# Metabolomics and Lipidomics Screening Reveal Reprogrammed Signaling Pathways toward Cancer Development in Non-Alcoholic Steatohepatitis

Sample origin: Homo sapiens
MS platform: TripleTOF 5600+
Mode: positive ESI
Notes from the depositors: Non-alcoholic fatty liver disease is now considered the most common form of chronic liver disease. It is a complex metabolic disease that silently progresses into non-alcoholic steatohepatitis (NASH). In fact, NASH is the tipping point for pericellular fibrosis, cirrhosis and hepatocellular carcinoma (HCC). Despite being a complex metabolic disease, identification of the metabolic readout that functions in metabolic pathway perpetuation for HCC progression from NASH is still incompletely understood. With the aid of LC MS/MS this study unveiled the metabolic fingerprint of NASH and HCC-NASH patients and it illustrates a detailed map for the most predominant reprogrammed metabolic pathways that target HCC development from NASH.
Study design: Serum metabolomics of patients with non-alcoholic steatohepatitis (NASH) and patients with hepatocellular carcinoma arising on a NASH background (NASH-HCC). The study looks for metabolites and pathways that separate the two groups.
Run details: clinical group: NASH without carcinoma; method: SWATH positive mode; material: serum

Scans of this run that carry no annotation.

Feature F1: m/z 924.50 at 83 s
203.0536:1.00
802.4958:0.85
908.5847:0.78
216.9243:0.76
810.5339:0.76
916.5898:0.73
910.5798:0.72
812.5260:0.68
798.4878:0.65
800.5008:0.65
804.4891:0.58
906.5903:0.58
808.5213:0.58
796.4553:0.58
904.5472:0.56
226.9533:0.56
790.4731:0.54
792.4688:0.54
814.5145:0.52
806.4936:0.51
794.4544:0.51
912.5879:0.49
784.4344:0.47
782.4420:0.45
383.1141:0.43
816.5181:0.38
788.4525:0.37
902.5512:0.36

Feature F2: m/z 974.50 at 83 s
203.0527:1.00
956.5330:0.99
216.9219:0.81
954.5336:0.74
966.5573:0.72
962.5295:0.68
820.5632:0.67
782.4422:0.65
796.4373:0.63
226.9511:0.62
826.5406:0.58
972.5625:0.58
964.5707:0.57
828.5691:0.56
792.4736:0.55
790.4732:0.55
818.5318:0.53
794.4713:0.51
784.4371:0.50
952.5086:0.50
802.4886:0.50
958.5480:0.49
788.4568:0.48
786.4327:0.47
830.5854:0.47
832.5862:0.46
780.4401:0.45
806.4782:0.45

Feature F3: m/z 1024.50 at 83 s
203.0521:1.00
1022.5055:0.90
1014.4909:0.80
1010.4695:0.77
1012.4868:0.77
810.5272:0.76
1002.4526:0.75
1004.4733:0.73
1016.4930:0.67
808.4900:0.58
216.9226:0.56
383.1192:0.54
782.4486:0.54
1018.4810:0.54
226.9514:0.52
784.4414:0.52
780.4503:0.51
1006.4776:0.51
1008.4471:0.51
820.5608:0.46
802.4923:0.45
812.5297:0.45
830.5676:0.45
818.5242:0.44
804.4888:0.42
798.4750:0.41
838.6039:0.40
794.4600:0.40

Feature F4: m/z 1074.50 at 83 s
1060.4083:1.00
1064.4148:0.99
1072.4447:0.86
1056.3910:0.83
1062.4097:0.81
800.5010:0.79
1068.4161:0.77
1070.4437:0.71
1054.4028:0.65
203.0538:0.62
1066.4174:0.58
802.4930:0.58
810.5410:0.56
812.5256:0.53
792.4708:0.49
1052.3735:0.48
1058.3860:0.48
822.5676:0.46
216.9242:0.44
804.4933:0.43
1067.4869:0.43
1061.4547:0.42
814.5156:0.41
1057.4792:0.41
816.4932:0.41
806.4704:0.40
226.9541:0.39
818.5372:0.38

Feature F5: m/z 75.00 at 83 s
59.0609:1.00
61.0403:0.19
60.0617:0.09

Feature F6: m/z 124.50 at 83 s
118.0875:1.00
58.0657:0.98
104.1081:0.47
59.0733:0.42
80.9488:0.40
60.0816:0.33
96.0796:0.19
82.9457:0.14
90.9776:0.10
119.0901:0.09
84.0459:0.09
83.0227:0.07
84.0820:0.07
64.0165:0.07
105.1115:0.04
56.0499:0.04

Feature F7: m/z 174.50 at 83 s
80.9484:1.00
70.0660:0.94
118.0875:0.68
82.9457:0.43
90.9773:0.41
116.0715:0.28
110.0729:0.28
130.0981:0.20
85.0292:0.19
160.0971:0.17
60.0554:0.15
84.0815:0.14
145.0511:0.13
158.0923:0.12
59.0653:0.12
156.0418:0.11
170.0932:0.11
127.0380:0.10
163.0592:0.10
140.0690:0.09
95.0614:0.08
151.0480:0.08
138.9056:0.08
171.1020:0.07
157.0955:0.07
96.0718:0.07
96.9221:0.06
140.9032:0.06

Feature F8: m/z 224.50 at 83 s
203.0533:1.00
80.9480:0.63
204.0573:0.33
90.9770:0.26
82.9453:0.20
104.9928:0.11
191.0419:0.11
96.9228:0.09
205.0603:0.08
158.9654:0.07
219.0299:0.06
202.0681:0.04

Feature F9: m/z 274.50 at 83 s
80.9462:1.00
203.0507:0.60
221.0174:0.26
82.9434:0.24
104.9911:0.18
225.0339:0.15
90.9750:0.14
165.0124:0.14
204.0551:0.14
216.9206:0.12
135.0014:0.10
104.1057:0.10
206.8927:0.09
96.9202:0.09
149.0225:0.07
140.0666:0.07
208.8896:0.06
158.9625:0.05
218.9176:0.05
191.0393:0.05
226.9492:0.05
116.9902:0.04
196.8646:0.04
258.1086:0.04
198.8596:0.04

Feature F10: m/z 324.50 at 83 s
203.0507:1.00
80.9460:0.59
140.0669:0.33
216.9215:0.32
82.9432:0.23
90.9752:0.18
206.8915:0.17
191.0393:0.16
280.0907:0.15
218.9189:0.13
204.0554:0.11
158.9624:0.11
138.9048:0.11
208.8892:0.11
96.9200:0.10
134.0169:0.10
301.1390:0.09
221.0163:0.09
140.9010:0.08
198.8608:0.08
196.8639:0.07
172.9789:0.07
164.0279:0.05
104.9894:0.05
164.9333:0.05
191.0722:0.05
148.9339:0.05
150.0111:0.05

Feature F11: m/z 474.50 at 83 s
216.9228:1.00
218.9206:0.40
206.8935:0.40
256.8207:0.38
226.9515:0.38
80.9473:0.32
208.8908:0.28
191.0403:0.28
196.8650:0.23
198.8617:0.23
254.8239:0.23
266.8492:0.18
158.9644:0.18
232.8974:0.18
258.8170:0.17
314.7809:0.17
280.0927:0.17
203.0528:0.16
392.7961:0.15
82.9445:0.15
264.8515:0.14
90.9766:0.14
219.0828:0.12
342.8692:0.12
400.8291:0.12
274.8827:0.11
96.9222:0.11
222.8697:0.11

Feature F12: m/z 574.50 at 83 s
216.9227:1.00
256.8201:0.55
206.8936:0.44
254.8234:0.40
226.9510:0.38
392.7978:0.35
218.9194:0.35
208.8910:0.33
191.0410:0.32
258.8176:0.29
382.7681:0.28
198.8623:0.28
390.7983:0.27
196.8649:0.27
264.8522:0.27
266.8497:0.25
400.8304:0.25
450.7552:0.21
384.7654:0.21
460.7812:0.21
203.0528:0.21
402.8260:0.20
394.7906:0.19
232.8968:0.19
372.7401:0.19
80.9467:0.18
440.7225:0.18
380.7703:0.18

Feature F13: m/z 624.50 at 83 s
216.9218:1.00
256.8193:0.59
203.0516:0.58
254.8221:0.55
226.9503:0.42
206.8927:0.37
382.7683:0.32
191.0398:0.30
264.8510:0.29
258.8157:0.29
218.9192:0.28
392.7950:0.27
232.8962:0.26
266.8481:0.25
508.7114:0.23
196.8635:0.23
442.7214:0.22
208.8890:0.21
198.8598:0.21
372.7378:0.21
430.6959:0.20
390.7986:0.20
440.7257:0.19
432.6927:0.19
380.7681:0.18
450.7507:0.18
394.7906:0.18
400.8257:0.18

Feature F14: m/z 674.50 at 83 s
203.0524:1.00
216.9225:0.93
226.9508:0.50
256.8209:0.39
218.9205:0.33
254.8257:0.31
191.0407:0.30
382.7658:0.28
402.8224:0.26
206.8941:0.26
400.8246:0.25
392.7956:0.25
266.8498:0.25
232.8961:0.24
490.6504:0.23
390.7974:0.22
518.7404:0.22
219.0262:0.22
488.6512:0.21
258.8192:0.20
383.1178:0.20
500.6791:0.20
372.7387:0.20
654.7155:0.20
528.7703:0.18
410.8580:0.18
498.6844:0.18
208.8911:0.18

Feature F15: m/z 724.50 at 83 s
203.0520:1.00
216.9222:0.81
226.9507:0.44
218.9188:0.30
392.7950:0.26
704.6440:0.23
712.6713:0.23
232.8967:0.22
383.1161:0.21
191.0392:0.21
702.6446:0.21
219.0276:0.20
576.6987:0.20
400.8263:0.20
720.6718:0.19
586.7298:0.19
714.6733:0.19
402.8224:0.19
394.7910:0.18
256.8185:0.18
528.7676:0.18
722.7029:0.18
264.8517:0.17
508.7121:0.17
566.6729:0.17
206.8916:0.17
382.7662:0.16
578.6984:0.16

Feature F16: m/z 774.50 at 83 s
203.0515:1.00
216.9223:0.56
226.9513:0.33
383.1152:0.28
772.6259:0.27
392.7959:0.25
760.5972:0.24
586.7266:0.22
762.6051:0.22
752.5656:0.21
770.6224:0.21
578.6950:0.20
576.7007:0.20
219.0255:0.20
256.8211:0.19
754.5663:0.19
634.6541:0.18
400.8263:0.18
390.7989:0.17
430.6971:0.17
191.0396:0.17
764.5887:0.17
644.6815:0.16
636.6522:0.16
654.7072:0.16
432.6938:0.16
606.5684:0.15
518.7383:0.15

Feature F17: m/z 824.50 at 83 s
203.0515:1.00
216.9219:0.52
820.5630:0.38
226.9516:0.37
812.5241:0.36
822.5499:0.32
806.4814:0.32
816.5233:0.31
383.1148:0.30
810.5358:0.29
802.5023:0.29
804.4875:0.26
800.4980:0.24
808.5345:0.23
814.5287:0.21
636.6548:0.21
782.4326:0.21
634.6552:0.20
762.6023:0.20
219.0259:0.20
780.4355:0.19
818.5464:0.19
392.7949:0.19
566.6694:0.19
684.5843:0.19
752.5618:0.19
712.6670:0.18
652.6686:0.18

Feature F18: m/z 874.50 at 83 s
203.0522:1.00
216.9230:0.54
383.1171:0.50
226.9506:0.46
810.5266:0.41
800.5021:0.37
694.6057:0.36
812.5247:0.33
686.5739:0.32
808.5240:0.31
820.5545:0.29
796.4493:0.28
684.5830:0.28
802.5054:0.28
702.6392:0.27
858.6336:0.26
792.4649:0.25
692.6139:0.25
700.6001:0.24
704.6392:0.24
696.6072:0.23
782.4434:0.23
674.5544:0.23
219.0253:0.22
850.6155:0.22
830.5893:0.22
762.6004:0.22
760.6093:0.22

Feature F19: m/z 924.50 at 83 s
203.0538:1.00
810.5334:0.91
918.6195:0.89
914.5760:0.85
908.6032:0.83
216.9236:0.82
792.4638:0.77
814.5135:0.70
802.4982:0.69
790.4798:0.69
804.4822:0.68
906.5926:0.67
800.5004:0.67
920.5841:0.64
806.4955:0.62
226.9532:0.60
812.5262:0.58
902.5579:0.58
808.5278:0.58
788.4599:0.57
796.4646:0.57
782.4470:0.55
922.5834:0.54
904.5421:0.53
794.4689:0.53
910.5859:0.52
822.5571:0.49
820.5563:0.48

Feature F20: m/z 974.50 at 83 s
203.0521:1.00
954.5248:0.98
956.5331:0.96
962.5193:0.92
958.5298:0.86
216.9224:0.85
966.5710:0.85
792.4688:0.81
782.4377:0.78
796.4435:0.77
784.4323:0.77
794.4600:0.74
790.4718:0.72
780.4472:0.71
968.5506:0.70
226.9522:0.69
952.5028:0.66
830.5776:0.65
960.5032:0.62
964.5449:0.60
804.4716:0.60
972.5471:0.57
970.5212:0.57
820.5619:0.54
800.4913:0.53
786.4329:0.52
816.4971:0.51
898.5600:0.49

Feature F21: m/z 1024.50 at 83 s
1024.5128:1.00
1014.4892:0.82
1006.4611:0.80
1016.5015:0.80
1004.4746:0.76
1022.5118:0.74
203.0525:0.73
1010.4792:0.72
1018.4629:0.70
1002.4745:0.65
1012.4798:0.63
1020.4706:0.58
1008.4582:0.57
810.5261:0.56
782.4391:0.56
802.4772:0.55
780.4454:0.54
808.5113:0.51
216.9224:0.49
784.4415:0.41
812.5172:0.38
822.5482:0.37
830.5864:0.37
383.1155:0.37
796.4381:0.37
226.9504:0.37
790.4695:0.37
888.5471:0.36

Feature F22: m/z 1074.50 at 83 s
1072.4459:1.00
1066.4191:0.87
1060.4155:0.87
1062.4176:0.81
1052.4149:0.75
808.4992:0.72
1054.4125:0.71
1058.3951:0.70
1064.4398:0.66
810.5309:0.65
812.5261:0.64
1068.4071:0.62
802.4999:0.61
1070.4478:0.58
1056.3843:0.58
814.5024:0.57
800.4993:0.53
1057.4980:0.50
804.4930:0.50
203.0528:0.46
820.5573:0.45
792.4656:0.45
790.4686:0.42
782.4419:0.39
216.9230:0.38
806.4976:0.37
816.4941:0.37
822.5673:0.37

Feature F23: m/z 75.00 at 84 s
59.0608:1.00
61.0399:0.31
60.0624:0.13

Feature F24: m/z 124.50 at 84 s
118.0870:1.00
58.0654:0.95
59.0727:0.46
104.1077:0.40
80.9480:0.35
60.0811:0.26
96.0788:0.17
119.0909:0.12
84.0453:0.10
82.9458:0.09
84.0817:0.08
83.0228:0.07
90.9771:0.06
64.0153:0.06
105.1099:0.05
56.0498:0.04
61.0406:0.04

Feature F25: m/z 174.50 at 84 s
118.0865:1.00
80.9475:0.91
70.0648:0.77
90.9763:0.33
82.9444:0.31
160.0966:0.23
110.0710:0.22
130.0927:0.21
116.0703:0.20
84.0813:0.17
85.0275:0.17
145.0497:0.14
60.0549:0.13
163.0585:0.13
127.0385:0.11
59.0654:0.11
158.0925:0.10
58.0649:0.10
95.0600:0.10
93.0449:0.10
151.0486:0.09
119.0893:0.08
140.0703:0.08
69.0329:0.07
156.0432:0.07
138.9069:0.07
170.0967:0.06
96.0683:0.06

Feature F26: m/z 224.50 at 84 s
203.0528:1.00
80.9475:0.70
204.0584:0.40
90.9769:0.31
82.9447:0.24
104.9926:0.15
191.0407:0.15
205.0608:0.12
96.9223:0.10
158.9652:0.09
202.0693:0.07
219.0271:0.05
160.0963:0.05
134.0192:0.04
98.9190:0.04

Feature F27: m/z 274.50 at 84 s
80.9464:1.00
203.0509:0.65
82.9436:0.27
104.9912:0.22
204.0557:0.19
225.0336:0.17
165.0126:0.15
221.0173:0.15
216.9214:0.13
90.9753:0.13
135.0017:0.10
206.8931:0.09
96.9202:0.08
149.0223:0.07
208.8893:0.06
140.0671:0.06
158.9628:0.05
116.9911:0.05
191.0389:0.05
226.9509:0.04
205.0574:0.04
218.9181:0.04

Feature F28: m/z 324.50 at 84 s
203.0526:1.00
80.9473:0.64
216.9224:0.35
140.0681:0.24
82.9449:0.23
191.0405:0.19
206.8938:0.17
90.9769:0.17
204.0568:0.15
218.9208:0.15
280.0942:0.12
208.8900:0.12
301.1406:0.11
158.9640:0.11
96.9213:0.11
138.9067:0.09
134.0189:0.09
140.9040:0.08
172.9800:0.08
198.8626:0.08
196.8665:0.08
221.0206:0.07
256.8206:0.06
104.9922:0.06
219.0824:0.05
150.0130:0.05
148.9347:0.05
164.0298:0.05

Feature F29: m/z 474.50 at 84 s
216.9221:1.00
218.9193:0.36
206.8928:0.36
226.9506:0.34
256.8202:0.34
191.0398:0.27
196.8644:0.27
80.9464:0.26
198.8617:0.25
208.8902:0.25
254.8223:0.20
158.9631:0.16
258.8171:0.16
314.7786:0.16
203.0534:0.14
232.8961:0.14
266.8475:0.13
264.8528:0.13
274.8801:0.13
82.9436:0.12
467.1008:0.12
219.0810:0.12
280.0906:0.11
312.7809:0.11
222.8680:0.11
90.9754:0.11
316.7755:0.11
342.8662:0.11

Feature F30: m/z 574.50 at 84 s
216.9225:1.00
256.8203:0.61
206.8937:0.49
254.8240:0.44
218.9205:0.36
392.7958:0.35
226.9510:0.35
191.0405:0.35
264.8521:0.33
198.8623:0.30
258.8188:0.30
266.8504:0.30
196.8649:0.29
208.8910:0.29
382.7650:0.27
203.0518:0.25
390.7982:0.24
400.8267:0.21
402.8265:0.20
232.8960:0.19
394.7941:0.19
440.7227:0.18
372.7376:0.17
384.7613:0.17
374.7355:0.17
280.0935:0.17
80.9469:0.16
380.7682:0.16
